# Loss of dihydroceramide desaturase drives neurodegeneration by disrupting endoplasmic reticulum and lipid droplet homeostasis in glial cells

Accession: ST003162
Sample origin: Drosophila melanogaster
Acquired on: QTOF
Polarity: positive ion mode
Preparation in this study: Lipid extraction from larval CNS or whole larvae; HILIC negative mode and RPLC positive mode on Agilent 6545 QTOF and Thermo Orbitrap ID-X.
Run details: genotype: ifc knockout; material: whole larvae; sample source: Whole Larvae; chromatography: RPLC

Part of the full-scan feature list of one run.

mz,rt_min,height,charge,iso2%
572.817,1.29,2.2e3,-,-
1038.161,1.29,2.2e3,-,-
835.426,1.29,2.1e3,-,-
881.003,1.29,2.1e3,-,-
811.426,1.29,2.0e3,-,-
872.449,1.29,2.0e3,-,-
798.870,1.29,2.0e3,-,-
610.312,1.29,1.9e3,-,-
845.421,1.29,1.8e3,-,-
645.848,1.30,7.9e3,1,-
438.011,1.30,4.8e3,-,-
770.414,1.30,3.9e3,-,-
457.275,1.30,3.8e3,-,-
878.469,1.30,3.8e3,1,-
642.390,1.30,3.8e3,-,-
528.312,1.30,3.6e3,-,-
571.824,1.30,3.5e3,-,-
385.713,1.30,3.3e3,-,-
287.244,1.30,3.3e3,-,-
114.607,1.30,2.9e3,-,-
663.573,1.30,2.8e3,-,-
1100.532,1.30,2.7e3,-,-
617.358,1.30,2.5e3,-,-
676.358,1.30,2.5e3,2,-
257.150,1.30,2.3e3,-,-
403.725,1.30,2.3e3,-,-
773.411,1.30,2.2e3,-,-
731.373,1.30,2.0e3,-,-
859.443,1.30,1.8e3,-,-
416.284,1.30,4.6e3,-,-
675.333,1.30,4.4e3,-,-
660.336,1.30,3.6e3,1,-
689.076,1.30,3.6e3,-,-
925.155,1.30,3.6e3,-,-
170.165,1.30,3.5e3,-,-
531.295,1.30,3.2e3,-,-
471.271,1.30,2.6e3,-,-
639.343,1.30,2.5e3,-,-
185.129,1.30,2.5e3,-,-
588.331,1.30,2.0e3,-,-
117.102,1.30,1.8e3,-,-
616.325,1.30,1.8e3,-,-
669.212,1.30,1.8e3,-,-
632.328,1.30,1.6e3,-,-
260.054,1.31,6.2e3,-,-
928.269,1.31,5.8e3,-,-
91.054,1.31,5.6e3,-,-
355.234,1.31,5.2e3,-,-
460.251,1.31,5.2e3,-,-
288.228,1.31,5.1e3,-,-
424.194,1.31,4.5e3,-,-
784.128,1.31,4.4e3,-,-
1132.539,1.31,4.1e3,2,-
350.227,1.31,3.8e3,-,-
546.288,1.31,3.7e3,-,-
610.095,1.31,3.5e3,-,-
198.031,1.31,3.4e3,-,-
307.085,1.31,3.3e3,-,-
152.057,1.31,3.0e3,-,-
119.035,1.31,3.0e3,-,-
337.171,1.31,3.0e3,-,-
444.173,1.31,2.8e3,-,-
459.743,1.31,2.3e3,-,-
317.218,1.31,2.0e3,-,-
349.117,1.32,8.7e3,-,-
118.065,1.32,8.1e3,-,-
261.037,1.32,8.1e3,-,-
260.197,1.32,8.0e3,-,-
304.162,1.32,7.4e3,-,-
203.010,1.32,7.3e3,-,-
766.216,1.32,7.1e3,-,-
286.212,1.32,6.3e3,-,-
207.005,1.32,5.9e3,-,-
205.154,1.32,5.8e3,-,-
137.046,1.32,5.5e3,-,-
333.171,1.32,5.2e3,-,-
247.140,1.32,4.8e3,-,-
436.161,1.32,4.8e3,-,-
316.140,1.32,4.7e3,-,-
303.166,1.32,4.6e3,-,-
227.011,1.32,4.6e3,-,-
601.334,1.32,4.6e3,-,-
684.256,1.32,4.1e3,-,-
410.168,1.32,4.1e3,-,-
290.147,1.32,4.0e3,-,-
221.150,1.32,3.8e3,-,-
342.141,1.32,3.6e3,-,-
370.197,1.32,3.3e3,-,-
97.028,1.32,3.1e3,-,-
389.239,1.32,3.0e3,-,-
423.090,1.32,2.9e3,-,-
363.180,1.32,2.8e3,-,-
402.238,1.32,2.8e3,-,-
112.050,1.32,2.8e3,-,-
521.069,1.32,2.7e3,-,-
293.171,1.32,2.7e3,-,-
244.165,1.32,2.6e3,-,-
347.191,1.32,2.4e3,-,-
432.152,1.32,2.4e3,-,-
416.161,1.32,2.4e3,-,-
303.201,1.32,2.1e3,-,-
425.214,1.32,2.0e3,-,-
447.068,1.32,1.9e3,-,-
343.210,1.32,1.8e3,-,-
244.129,1.33,7.1e3,-,-
302.135,1.33,6.7e3,-,-
294.145,1.33,6.7e3,-,-
166.063,1.33,6.6e3,-,-
248.114,1.33,6.3e3,-,-
274.212,1.33,6.3e3,-,-
225.123,1.33,6.2e3,-,-
399.146,1.33,5.6e3,-,-
272.172,1.33,5.3e3,-,-
325.114,1.33,5.2e3,-,-
255.134,1.33,4.9e3,-,-
357.056,1.33,4.2e3,-,-
545.069,1.33,4.2e3,-,-
62.963,1.33,4.2e3,-,-
544.059,1.33,3.9e3,-,-
268.104,1.33,3.9e3,-,-
1135.017,1.33,3.6e3,2,-
98.096,1.33,3.5e3,-,-
98.060,1.33,3.2e3,-,-
224.113,1.33,3.2e3,-,-
288.203,1.33,3.2e3,-,-
191.139,1.33,3.1e3,-,-
297.145,1.33,3.1e3,-,-
129.102,1.33,3.0e3,-,-
234.100,1.33,2.9e3,-,-
253.129,1.33,2.7e3,-,-
499.288,1.33,2.6e3,-,-
219.169,1.33,2.4e3,-,-
326.143,1.33,2.4e3,-,-
487.168,1.33,2.3e3,-,-
730.238,1.33,1.5e3,-,-
1146.008,1.34,8.6e3,2,-
432.223,1.34,7.6e3,-,-
229.130,1.34,6.9e3,-,-
112.086,1.34,6.6e3,-,-
124.087,1.34,6.3e3,-,-
114.102,1.34,5.1e3,-,-
686.098,1.34,4.9e3,-,-
150.077,1.34,4.3e3,-,-
133.097,1.34,4.1e3,-,-
200.103,1.34,3.7e3,-,-
625.135,1.34,3.4e3,-,-
626.144,1.34,3.3e3,-,-
97.076,1.34,3.1e3,-,-
300.004,1.34,3.1e3,-,-
157.106,1.34,3.0e3,-,-
445.072,1.34,2.8e3,-,-
115.087,1.34,2.8e3,-,-
313.030,1.34,2.7e3,-,-
187.108,1.34,2.1e3,-,-
103.039,1.35,7.5e3,-,-
370.052,1.35,7.2e3,-,-
265.112,1.35,5.8e3,-,-
648.127,1.35,5.6e3,1,-
230.186,1.35,5.2e3,-,-
122.071,1.35,5.2e3,-,-
221.019,1.35,5.0e3,-,-
102.091,1.35,4.8e3,-,-
290.085,1.35,4.4e3,-,-
145.049,1.35,4.3e3,-,-
647.117,1.35,3.6e3,-,-
349.231,1.35,3.6e3,-,-
389.121,1.35,3.0e3,-,-
707.221,1.35,2.6e3,-,-
251.112,1.35,2.1e3,-,-
380.167,1.35,2.0e3,-,-
180.078,1.35,2.0e3,-,-
213.076,1.35,5.0e3,-,-
179.090,1.35,3.7e3,-,-
88.076,1.35,3.4e3,-,-
392.034,1.35,2.8e3,-,-
559.101,1.35,2.7e3,-,-
543.132,1.35,2.7e3,-,-
247.106,1.35,2.5e3,-,-
1153.997,1.35,1.9e3,2,-
622.209,1.35,1.5e3,-,-
312.067,1.35,1.5e3,-,-
391.241,1.35,1.4e3,-,-
327.994,1.36,7.2e3,-,-
238.967,1.36,5.6e3,-,-
264.014,1.36,5.2e3,-,-
191.075,1.36,4.3e3,-,-
168.963,1.36,4.1e3,-,-
90.976,1.36,4.1e3,-,-
321.985,1.36,3.5e3,-,-
491.051,1.36,3.0e3,-,-
220.072,1.36,2.8e3,-,-
261.093,1.36,2.6e3,-,-
226.952,1.36,2.6e3,-,-
124.937,1.36,2.6e3,-,-
501.078,1.36,2.5e3,-,-
320.975,1.36,2.3e3,-,-
374.107,1.36,2.1e3,-,-
216.923,1.36,2.1e3,-,-
232.958,1.36,2.0e3,-,-
274.090,1.36,1.9e3,-,-
